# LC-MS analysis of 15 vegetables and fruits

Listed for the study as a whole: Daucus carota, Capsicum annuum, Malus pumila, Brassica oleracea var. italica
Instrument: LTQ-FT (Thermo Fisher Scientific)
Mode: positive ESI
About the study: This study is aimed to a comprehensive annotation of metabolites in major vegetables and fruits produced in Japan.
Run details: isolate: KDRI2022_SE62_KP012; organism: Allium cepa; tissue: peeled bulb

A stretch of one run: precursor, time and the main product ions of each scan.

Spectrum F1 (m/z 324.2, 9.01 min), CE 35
```text
185.0,"1"
212.1,"3"
213.1,"3"
268.2,"41"
269.1,"100"
280.1,"1"
289.1,"2"
307.2,"4"
```

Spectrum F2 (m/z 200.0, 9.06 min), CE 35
```text
80.8,"1"
83.9,"3"
94.8,"3"
97.9,"3"
108.0,"2"
110.9,"2"
112.0,"1"
113.9,"1"
122.1,"2"
154.0,"3"
158.9,"100"
172.1,"5"
181.9,"15"
191.2,"3"
```

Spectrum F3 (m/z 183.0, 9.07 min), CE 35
```text
104.9,"2"
141.8,"100"
159.8,"1"
164.9,"4"
```

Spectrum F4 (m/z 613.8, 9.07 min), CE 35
```text
203.2,"100"
306.5,"71"
309.3,"27"
569.7,"95"
572.7,"52"
585.7,"35"
```

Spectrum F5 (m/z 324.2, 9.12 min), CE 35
```text
212.1,"3"
268.1,"100"
```

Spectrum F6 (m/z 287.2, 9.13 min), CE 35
```text
149.0,"18"
187.0,"12"
198.5,"13"
199.1,"21"
223.1,"13"
224.9,"61"
227.1,"24"
240.9,"25"
242.1,"54"
243.2,"30"
246.0,"55"
259.1,"31"
269.1,"100"
283.8,"14"
```

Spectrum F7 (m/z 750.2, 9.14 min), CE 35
```text
553.5,"38"
722.1,"29"
731.3,"69"
732.2,"100"
749.8,"30"
```

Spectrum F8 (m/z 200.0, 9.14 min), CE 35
```text
69.9,"2"
84.1,"1"
98.0,"3"
99.8,"1"
111.9,"1"
122.0,"4"
125.9,"2"
154.0,"3"
158.9,"100"
172.0,"4"
176.9,"2"
179.6,"2"
181.1,"2"
182.0,"9"
```

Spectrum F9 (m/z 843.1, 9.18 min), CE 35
```text
776.3,"100"
825.1,"43"
```

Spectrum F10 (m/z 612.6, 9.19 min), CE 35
```text
282.9,"35"
306.3,"36"
482.3,"34"
548.9,"34"
581.9,"44"
582.9,"53"
589.8,"81"
591.0,"60"
593.2,"37"
595.0,"56"
596.4,"47"
598.4,"100"
603.5,"34"
612.7,"97"
```

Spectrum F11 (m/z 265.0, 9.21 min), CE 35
```text
223.8,"100"
241.8,"16"
```

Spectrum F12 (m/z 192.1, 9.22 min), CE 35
```text
83.9,"18"
101.9,"23"
119.1,"14"
136.0,"11"
146.0,"32"
147.0,"24"
148.0,"30"
150.9,"100"
164.1,"41"
168.4,"16"
171.3,"38"
174.0,"66"
180.0,"21"
183.0,"13"
```

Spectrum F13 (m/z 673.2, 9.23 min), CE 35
```text
349.1,"22"
542.6,"16"
554.7,"6"
557.8,"20"
603.3,"14"
607.4,"34"
616.8,"16"
645.9,"10"
648.2,"22"
650.9,"59"
658.4,"63"
670.9,"100"
```

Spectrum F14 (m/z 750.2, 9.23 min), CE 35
```text
233.4,"21"
619.0,"52"
621.0,"23"
634.2,"30"
637.1,"23"
684.3,"91"
691.7,"100"
706.8,"32"
712.3,"92"
720.3,"47"
727.5,"89"
732.0,"82"
```

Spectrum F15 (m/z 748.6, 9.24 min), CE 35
```text
331.5,"23"
575.1,"46"
599.8,"27"
635.0,"23"
640.7,"89"
702.9,"71"
704.9,"17"
726.5,"100"
731.2,"45"
738.8,"78"
```

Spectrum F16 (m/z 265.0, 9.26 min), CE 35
```text
223.8,"100"
241.7,"15"
```

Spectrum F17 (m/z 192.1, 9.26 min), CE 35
```text
83.9,"24"
101.9,"19"
119.0,"20"
122.1,"14"
145.9,"29"
147.0,"29"
147.9,"30"
149.9,"20"
150.8,"61"
156.1,"44"
164.0,"89"
171.5,"34"
174.0,"100"
180.1,"20"
```

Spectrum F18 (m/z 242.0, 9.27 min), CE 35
```text
182.9,"18"
196.0,"9"
200.9,"16"
213.9,"2"
218.8,"1"
223.8,"100"
241.7,"8"
```

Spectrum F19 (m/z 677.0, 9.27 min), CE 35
```text
324.3,"25"
547.0,"34"
562.9,"66"
563.8,"34"
599.1,"40"
608.5,"16"
618.4,"53"
620.3,"49"
628.9,"25"
630.8,"100"
636.9,"38"
649.6,"38"
650.5,"34"
653.3,"37"
```

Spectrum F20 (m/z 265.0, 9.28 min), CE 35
```text
225.8,"100"
243.1,"3"
243.8,"15"
```

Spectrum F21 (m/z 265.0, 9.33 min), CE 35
```text
223.9,"100"
241.7,"15"
```

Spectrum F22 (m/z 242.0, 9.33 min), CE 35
```text
182.9,"40"
196.0,"20"
200.8,"34"
212.1,"1"
213.9,"6"
218.7,"4"
223.9,"100"
241.9,"5"
```

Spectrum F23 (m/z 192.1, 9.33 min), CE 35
```text
83.9,"32"
118.9,"34"
122.0,"11"
133.9,"11"
146.0,"35"
147.0,"42"
147.9,"33"
150.0,"14"
150.9,"41"
156.0,"100"
164.0,"70"
172.1,"17"
174.1,"52"
180.1,"28"
```

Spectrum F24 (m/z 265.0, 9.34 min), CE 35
```text
224.1,"12"
224.9,"100"
242.6,"19"
```

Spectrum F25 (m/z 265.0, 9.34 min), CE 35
```text
225.8,"100"
243.7,"15"
```

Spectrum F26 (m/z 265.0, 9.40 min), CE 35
```text
225.8,"100"
243.1,"2"
243.8,"14"
```

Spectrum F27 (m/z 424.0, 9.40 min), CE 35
```text
309.0,"7"
310.0,"18"
311.0,"11"
327.9,"4"
329.0,"3"
351.0,"2"
368.7,"1"
377.7,"4"
382.8,"100"
383.5,"1"
386.3,"2"
398.7,"1"
399.8,"5"
400.6,"18"
```

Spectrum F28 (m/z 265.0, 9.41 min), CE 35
```text
223.9,"11"
224.9,"100"
242.3,"7"
242.9,"13"
```

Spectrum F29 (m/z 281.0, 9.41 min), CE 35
```text
168.6,"4"
180.9,"5"
224.9,"3"
235.0,"13"
237.0,"10"
239.9,"25"
249.1,"14"
250.8,"4"
253.1,"4"
260.4,"5"
263.0,"22"
265.0,"100"
266.0,"5"
278.1,"5"
```

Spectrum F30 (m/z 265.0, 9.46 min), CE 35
```text
224.1,"14"
224.9,"100"
242.1,"4"
242.8,"15"
```

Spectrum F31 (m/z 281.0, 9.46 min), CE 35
```text
166.9,"2"
216.9,"4"
234.9,"6"
237.1,"9"
239.2,"5"
240.0,"9"
243.1,"3"
248.9,"4"
250.8,"7"
252.9,"6"
263.1,"13"
265.0,"100"
269.0,"3"
281.3,"2"
```

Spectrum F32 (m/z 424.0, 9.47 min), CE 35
```text
183.0,"2"
308.9,"18"
309.9,"39"
311.0,"25"
326.9,"5"
328.0,"5"
328.8,"3"
350.9,"4"
377.9,"5"
379.9,"3"
382.8,"100"
395.6,"2"
400.0,"13"
400.8,"13"
```

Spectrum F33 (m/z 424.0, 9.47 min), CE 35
```text
308.9,"23"
310.3,"40"
311.0,"85"
312.0,"19"
326.8,"8"
328.9,"15"
350.9,"9"
379.0,"20"
381.0,"27"
383.4,"41"
384.0,"100"
396.7,"12"
401.2,"28"
406.9,"13"
```

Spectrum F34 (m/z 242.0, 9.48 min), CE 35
```text
185.0,"25"
197.9,"20"
198.9,"1"
202.9,"17"
216.0,"1"
220.8,"2"
223.5,"1"
225.8,"100"
232.3,"2"
```

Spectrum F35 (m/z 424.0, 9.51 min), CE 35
```text
308.8,"21"
309.9,"45"
310.9,"31"
326.8,"3"
327.8,"8"
328.8,"7"
351.1,"2"
352.0,"2"
378.1,"14"
379.8,"2"
382.9,"100"
395.3,"2"
399.8,"6"
400.5,"18"
```

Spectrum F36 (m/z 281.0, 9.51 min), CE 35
```text
217.0,"4"
234.5,"3"
235.1,"9"
237.0,"7"
239.1,"6"
240.0,"13"
248.9,"6"
251.0,"4"
253.0,"9"
263.1,"7"
265.0,"100"
268.9,"3"
271.0,"4"
280.9,"3"
```

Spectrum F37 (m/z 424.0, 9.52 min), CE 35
```text
198.9,"6"
310.0,"7"
311.0,"15"
312.0,"24"
312.9,"100"
330.1,"6"
330.7,"13"
352.0,"3"
379.9,"8"
384.9,"83"
397.8,"8"
402.5,"15"
407.1,"4"
408.0,"5"
```

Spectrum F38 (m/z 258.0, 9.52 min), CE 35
```text
158.8,"2"
198.9,"100"
200.5,"3"
211.9,"11"
214.1,"4"
214.8,"1"
216.8,"32"
230.0,"4"
233.8,"2"
234.9,"3"
237.7,"3"
240.0,"15"
244.8,"3"
250.2,"2"
```

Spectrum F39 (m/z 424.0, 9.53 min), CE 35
```text
308.9,"24"
310.8,"100"
311.9,"23"
327.9,"6"
328.8,"12"
350.9,"4"
378.9,"35"
381.1,"7"
382.9,"12"
383.9,"85"
396.4,"7"
399.0,"4"
401.4,"14"
406.9,"8"
```

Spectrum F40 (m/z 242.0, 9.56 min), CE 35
```text
183.8,"1"
184.9,"10"
197.9,"7"
202.8,"13"
215.9,"2"
225.8,"100"
```

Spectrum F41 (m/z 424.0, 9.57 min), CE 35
```text
309.1,"26"
309.9,"22"
310.9,"100"
312.0,"16"
327.9,"7"
328.8,"25"
351.1,"9"
378.9,"31"
381.1,"8"
382.8,"11"
383.9,"88"
396.8,"8"
401.5,"21"
407.0,"8"
```

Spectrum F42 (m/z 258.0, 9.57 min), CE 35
```text
168.9,"2"
184.9,"1"
199.0,"100"
211.8,"12"
215.4,"2"
216.8,"29"
226.2,"2"
230.2,"3"
234.8,"4"
237.3,"2"
239.8,"18"
257.9,"3"
```

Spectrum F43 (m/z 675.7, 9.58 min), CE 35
```text
529.0,"7"
531.0,"5"
558.8,"46"
559.8,"49"
560.8,"100"
561.8,"54"
573.7,"5"
575.1,"5"
603.0,"7"
620.9,"7"
629.2,"13"
629.9,"9"
647.7,"6"
652.3,"5"
```

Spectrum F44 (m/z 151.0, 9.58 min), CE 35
```text
109.8,"100"
127.8,"4"
```

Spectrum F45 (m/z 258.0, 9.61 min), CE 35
```text
198.8,"100"
202.1,"1"
212.0,"12"
213.1,"3"
214.0,"5"
216.7,"29"
217.4,"1"
219.7,"1"
229.8,"2"
234.9,"4"
237.6,"2"
239.1,"1"
239.9,"11"
257.7,"2"
```

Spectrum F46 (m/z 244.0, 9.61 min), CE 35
```text
184.8,"10"
198.0,"6"
203.0,"12"
220.9,"1"
225.8,"100"
243.8,"8"
```

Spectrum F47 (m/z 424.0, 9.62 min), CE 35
```text
198.9,"8"
309.7,"8"
311.0,"10"
312.0,"32"
313.0,"100"
328.8,"3"
330.2,"18"
351.8,"3"
353.0,"2"
380.1,"7"
382.2,"3"
384.9,"71"
402.4,"14"
407.9,"3"
```

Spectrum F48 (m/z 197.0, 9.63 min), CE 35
```text
84.9,"9"
104.8,"28"
150.9,"93"
152.9,"27"
154.9,"28"
155.9,"100"
169.0,"29"
173.9,"12"
175.3,"10"
176.4,"23"
179.0,"50"
182.2,"12"
185.7,"8"
190.9,"9"
```

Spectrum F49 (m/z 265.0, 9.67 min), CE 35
```text
223.8,"100"
241.7,"17"
```

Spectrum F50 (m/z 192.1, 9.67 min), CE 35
```text
83.9,"28"
135.0,"18"
146.0,"55"
146.8,"34"
147.9,"100"
149.9,"33"
150.9,"16"
156.0,"32"
164.0,"68"
171.4,"15"
173.9,"44"
175.2,"28"
179.8,"28"
183.2,"18"
```

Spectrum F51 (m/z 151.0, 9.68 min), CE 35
```text
109.8,"100"
127.8,"4"
130.4,"1"
```

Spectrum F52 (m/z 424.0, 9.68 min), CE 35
```text
198.9,"11"
310.0,"5"
310.9,"12"
311.9,"17"
312.9,"100"
329.9,"7"
330.6,"9"
352.2,"3"
379.3,"3"
380.0,"3"
384.3,"5"
384.9,"47"
401.9,"4"
402.6,"6"
```

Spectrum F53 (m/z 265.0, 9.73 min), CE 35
```text
223.8,"100"
241.7,"16"
```

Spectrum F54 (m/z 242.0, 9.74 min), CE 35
```text
182.8,"36"
196.0,"18"
197.9,"2"
200.8,"83"
214.0,"4"
218.7,"9"
223.9,"100"
241.8,"9"
```

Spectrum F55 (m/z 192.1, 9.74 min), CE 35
```text
83.9,"34"
119.1,"31"
145.9,"23"
146.9,"69"
147.9,"100"
150.8,"70"
155.9,"38"
164.2,"47"
169.0,"36"
171.0,"35"
173.3,"45"
174.1,"99"
183.0,"75"
186.2,"29"
```

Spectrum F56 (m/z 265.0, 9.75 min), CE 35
```text
221.1,"1"
222.9,"3"
225.9,"100"
243.8,"17"
249.1,"2"
257.2,"1"
258.5,"1"
```

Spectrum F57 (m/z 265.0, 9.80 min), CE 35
```text
223.9,"100"
241.8,"16"
```

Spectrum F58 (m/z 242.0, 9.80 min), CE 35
```text
182.8,"41"
195.9,"26"
197.0,"1"
197.9,"2"
199.0,"1"
199.8,"4"
200.9,"97"
212.1,"1"
214.0,"4"
218.8,"6"
223.8,"100"
241.9,"7"
```

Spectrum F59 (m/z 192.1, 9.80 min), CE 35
```text
83.9,"83"
117.7,"18"
118.8,"20"
132.7,"13"
146.9,"57"
148.1,"96"
149.1,"14"
150.0,"17"
150.9,"66"
156.0,"100"
164.1,"20"
169.9,"15"
174.1,"49"
180.2,"15"
```

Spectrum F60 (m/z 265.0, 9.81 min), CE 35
```text
224.1,"12"
224.9,"100"
242.6,"22"
```

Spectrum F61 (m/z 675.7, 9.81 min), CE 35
```text
330.3,"4"
430.1,"3"
448.0,"2"
528.9,"3"
529.9,"2"
544.9,"2"
545.8,"5"
558.8,"30"
559.8,"47"
560.8,"100"
562.0,"39"
628.9,"11"
629.9,"9"
647.8,"6"
```

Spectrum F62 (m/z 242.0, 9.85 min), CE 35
```text
182.9,"39"
195.9,"21"
197.9,"2"
200.3,"5"
200.9,"62"
214.0,"6"
218.7,"5"
223.8,"100"
233.7,"2"
241.7,"8"
```

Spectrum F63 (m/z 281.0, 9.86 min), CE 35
```text
167.0,"3"
189.0,"2"
217.0,"4"
225.0,"4"
235.0,"9"
237.0,"11"
239.2,"5"
239.9,"31"
249.1,"3"
252.9,"14"
257.8,"5"
263.1,"14"
264.5,"5"
265.1,"100"
```

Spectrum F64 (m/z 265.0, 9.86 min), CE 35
```text
220.0,"2"
222.1,"2"
224.0,"6"
224.9,"100"
242.2,"4"
242.9,"15"
248.1,"1"
```

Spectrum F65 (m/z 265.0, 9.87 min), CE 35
```text
221.0,"1"
225.8,"100"
243.7,"15"
258.5,"3"
```

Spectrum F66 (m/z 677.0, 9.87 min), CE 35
```text
522.9,"10"
527.9,"15"
541.7,"11"
560.7,"41"
562.9,"100"
563.7,"24"
579.7,"9"
603.1,"10"
603.9,"16"
630.8,"43"
634.7,"12"
644.5,"10"
648.7,"17"
653.7,"16"
```

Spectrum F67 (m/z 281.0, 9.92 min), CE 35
```text
184.1,"2"
235.1,"3"
236.8,"2"
239.8,"100"
249.0,"3"
250.9,"1"
253.2,"1"
256.2,"1"
256.9,"1"
257.6,"7"
262.8,"8"
265.0,"43"
266.4,"1"
273.3,"1"
```

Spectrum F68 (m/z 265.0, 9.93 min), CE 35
```text
224.0,"13"
224.9,"100"
242.6,"19"
248.1,"1"
```

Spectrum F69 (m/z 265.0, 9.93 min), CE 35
```text
225.8,"100"
243.7,"15"
248.9,"1"
258.1,"3"
```

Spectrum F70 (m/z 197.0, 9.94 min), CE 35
```text
104.9,"33"
118.9,"13"
139.8,"11"
141.0,"18"
150.9,"100"
153.1,"34"
154.2,"13"
156.0,"50"
169.0,"16"
176.2,"38"
179.1,"41"
179.9,"17"
184.9,"23"
188.0,"12"
```

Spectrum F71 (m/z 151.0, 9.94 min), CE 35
```text
109.8,"100"
127.8,"4"
130.3,"2"
```

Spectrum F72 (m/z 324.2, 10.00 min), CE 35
```text
212.1,"3"
268.1,"100"
279.1,"1"
```

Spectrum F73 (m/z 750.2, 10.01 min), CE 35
```text
676.8,"22"
684.5,"58"
686.8,"26"
703.8,"84"
706.7,"64"
722.8,"100"
740.7,"17"
```

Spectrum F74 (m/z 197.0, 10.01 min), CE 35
```text
94.9,"14"
104.9,"59"
119.0,"25"
122.8,"11"
141.0,"41"
150.8,"76"
153.0,"16"
155.0,"23"
155.9,"48"
161.1,"14"
169.0,"23"
176.3,"47"
179.0,"100"
184.8,"21"
```

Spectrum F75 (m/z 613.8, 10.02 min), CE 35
```text
307.4,"11"
385.0,"6"
410.2,"40"
457.4,"24"
528.1,"15"
538.1,"10"
567.3,"25"
568.2,"26"
590.9,"100"
594.5,"16"
595.8,"21"
599.0,"64"
609.9,"27"
```

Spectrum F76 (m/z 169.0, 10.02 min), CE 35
```text
108.9,"4"
122.8,"1"
125.0,"1"
127.8,"100"
145.8,"5"
148.1,"3"
151.0,"4"
162.3,"2"
```

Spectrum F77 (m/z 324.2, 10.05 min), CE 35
```text
212.1,"4"
219.0,"1"
268.1,"100"
279.0,"1"
```

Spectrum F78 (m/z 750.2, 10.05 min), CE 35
```text
637.2,"100"
687.6,"24"
703.6,"30"
726.7,"64"
736.9,"48"
```

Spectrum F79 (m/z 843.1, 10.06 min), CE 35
```text
324.2,"24"
366.2,"48"
468.2,"72"
486.2,"61"
697.8,"18"
725.1,"39"
730.1,"41"
782.8,"100"
796.5,"38"
800.5,"56"
815.5,"85"
819.1,"44"
828.1,"87"
834.6,"19"
```

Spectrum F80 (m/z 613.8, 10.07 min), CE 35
```text
324.1,"19"
331.3,"11"
347.3,"22"
415.5,"8"
431.1,"11"
494.4,"45"
551.0,"14"
568.0,"24"
584.6,"43"
590.3,"30"
595.8,"56"
609.3,"100"
612.2,"20"
613.7,"10"
```

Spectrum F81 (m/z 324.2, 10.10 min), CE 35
```text
212.0,"3"
219.1,"3"
268.1,"100"
306.0,"2"
```

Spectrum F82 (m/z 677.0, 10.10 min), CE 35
```text
367.2,"10"
439.8,"32"
497.8,"14"
498.9,"24"
514.7,"20"
620.7,"26"
632.6,"100"
658.2,"17"
658.8,"22"
```

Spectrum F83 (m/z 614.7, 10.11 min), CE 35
```text
354.2,"20"
411.3,"47"
474.4,"20"
501.5,"20"
519.0,"49"
569.6,"100"
587.6,"34"
596.8,"28"
611.7,"48"
612.8,"25"
```

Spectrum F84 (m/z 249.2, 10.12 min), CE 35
```text
100.9,"5"
114.9,"28"
116.9,"12"
142.9,"4"
159.0,"4"
173.0,"100"
175.0,"7"
189.0,"22"
202.9,"8"
207.9,"7"
219.0,"12"
221.1,"4"
231.0,"34"
240.6,"4"
```

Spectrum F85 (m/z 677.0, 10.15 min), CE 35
```text
350.2,"9"
399.0,"8"
498.2,"100"
498.9,"7"
601.0,"25"
605.3,"8"
612.7,"5"
631.1,"4"
644.5,"7"
660.8,"17"
661.6,"42"
667.7,"3"
671.3,"16"
```

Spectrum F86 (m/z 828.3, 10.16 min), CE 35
```text
288.2,"6"
306.2,"30"
324.1,"22"
342.1,"13"
432.2,"8"
468.1,"10"
486.2,"50"
504.2,"4"
612.1,"6"
630.2,"22"
648.2,"100"
666.2,"47"
794.5,"8"
822.6,"5"
```

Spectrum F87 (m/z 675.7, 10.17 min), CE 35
```text
370.3,"1"
411.0,"9"
497.8,"100"
508.8,"2"
526.9,"3"
541.9,"3"
569.2,"2"
586.4,"8"
612.0,"6"
658.4,"3"
663.5,"5"
676.1,"8"
```

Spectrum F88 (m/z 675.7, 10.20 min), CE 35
```text
497.8,"100"
512.3,"14"
525.4,"11"
601.3,"9"
602.7,"45"
628.4,"9"
630.1,"14"
643.3,"10"
644.0,"28"
648.8,"15"
652.7,"8"
658.0,"8"
665.4,"18"
667.8,"23"
```

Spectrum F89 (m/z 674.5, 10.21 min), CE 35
```text
360.4,"29"
473.4,"100"
500.5,"52"
501.2,"88"
515.4,"41"
527.6,"33"
535.4,"87"
576.1,"43"
581.5,"70"
591.2,"21"
592.1,"58"
600.1,"34"
601.5,"50"
665.1,"47"
```

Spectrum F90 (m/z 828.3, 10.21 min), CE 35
```text
270.1,"4"
288.1,"8"
324.3,"7"
342.2,"9"
347.2,"2"
450.4,"3"
468.3,"9"
486.1,"70"
630.0,"8"
648.2,"100"
666.2,"42"
682.0,"4"
754.8,"4"
810.1,"8"
```

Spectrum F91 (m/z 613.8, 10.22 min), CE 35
```text
336.9,"20"
383.0,"24"
467.2,"62"
468.6,"17"
495.6,"22"
538.6,"47"
540.4,"25"
541.0,"65"
547.6,"27"
589.9,"100"
590.6,"89"
595.7,"22"
596.3,"29"
597.0,"23"
```
